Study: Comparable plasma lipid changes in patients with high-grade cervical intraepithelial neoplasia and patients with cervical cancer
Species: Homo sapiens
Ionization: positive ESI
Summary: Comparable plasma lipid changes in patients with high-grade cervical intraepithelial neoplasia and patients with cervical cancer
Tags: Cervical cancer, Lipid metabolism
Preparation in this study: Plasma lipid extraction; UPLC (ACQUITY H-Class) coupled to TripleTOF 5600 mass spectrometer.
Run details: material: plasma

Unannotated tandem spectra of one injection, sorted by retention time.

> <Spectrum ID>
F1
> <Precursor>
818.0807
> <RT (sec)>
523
mz | norm. int. (%)
818.080 | 100
807.567 | 92
807.575 | 88
806.567 | 87
807.558 | 81
807.583 | 72
807.591 | 66
806.579 | 65
//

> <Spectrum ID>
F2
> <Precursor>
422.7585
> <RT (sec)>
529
mz | norm. int. (%)
422.758 | 100
422.763 | 90
367.197 | 55
367.189 | 48
367.205 | 19
368.202 | 16
367.175 | 13
//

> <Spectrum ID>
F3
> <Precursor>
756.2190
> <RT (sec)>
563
mz | norm. int. (%)
184.073 | 100
185.075 | 32
686.443 | 32
732.543 | 32
//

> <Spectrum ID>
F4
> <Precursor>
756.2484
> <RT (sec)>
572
mz | norm. int. (%)
124.997 | 100
184.065 | 100
639.272 | 100
726.534 | 100
727.570 | 100
731.569 | 100
732.537 | 100
753.735 | 100
754.158 | 100
754.562 | 100
//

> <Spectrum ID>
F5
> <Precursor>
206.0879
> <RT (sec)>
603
mz | norm. int. (%)
150.027 | 100
150.024 | 70
150.031 | 45
149.027 | 40
149.024 | 30
206.088 | 25
149.018 | 20
146.913 | 15
149.015 | 15
//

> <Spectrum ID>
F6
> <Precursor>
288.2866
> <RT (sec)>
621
mz | norm. int. (%)
271.261 | 100
288.286 | 95
288.291 | 91
271.265 | 71
271.251 | 29
271.272 | 21
271.242 | 16
213.163 | 12
113.058 | 8
253.213 | 8
//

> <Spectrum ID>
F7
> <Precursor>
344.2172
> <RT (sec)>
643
mz | norm. int. (%)
327.197 | 100
327.210 | 100
327.080 | 89
327.202 | 89
344.220 | 89
327.072 | 66
327.192 | 66
250.995 | 22
327.008 | 22
//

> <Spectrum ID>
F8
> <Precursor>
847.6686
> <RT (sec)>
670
mz | norm. int. (%)
847.659 | 100
847.667 | 71
847.680 | 40
789.593 | 23
789.605 | 23
789.633 | 21
789.585 | 18
789.621 | 15
789.645 | 10
760.593 | 8
//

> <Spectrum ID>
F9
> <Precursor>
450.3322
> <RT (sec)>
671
mz | norm. int. (%)
450.339 | 100
450.330 | 82
59.063 | 63
60.065 | 18
58.888 | 9
74.046 | 9
84.088 | 9
212.145 | 9
219.242 | 9
257.249 | 9
267.130 | 9
377.324 | 9
391.270 | 9
392.234 | 9
//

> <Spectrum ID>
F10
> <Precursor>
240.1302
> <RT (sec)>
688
mz | norm. int. (%)
240.133 | 100
240.129 | 63
127.086 | 31
180.977 | 31
89.062 | 12
198.106 | 12
198.136 | 12
59.066 | 6
223.178 | 6
//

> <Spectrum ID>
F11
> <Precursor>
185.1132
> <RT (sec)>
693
mz | norm. int. (%)
185.115 | 100
185.110 | 64
84.084 | 14
93.058 | 9
58.076 | 4
//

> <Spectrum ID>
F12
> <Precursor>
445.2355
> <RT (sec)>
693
mz | norm. int. (%)
445.229 | 100
445.235 | 67
59.066 | 22
341.021 | 22
429.097 | 22
429.077 | 17
298.240 | 11
341.000 | 11
428.369 | 11
//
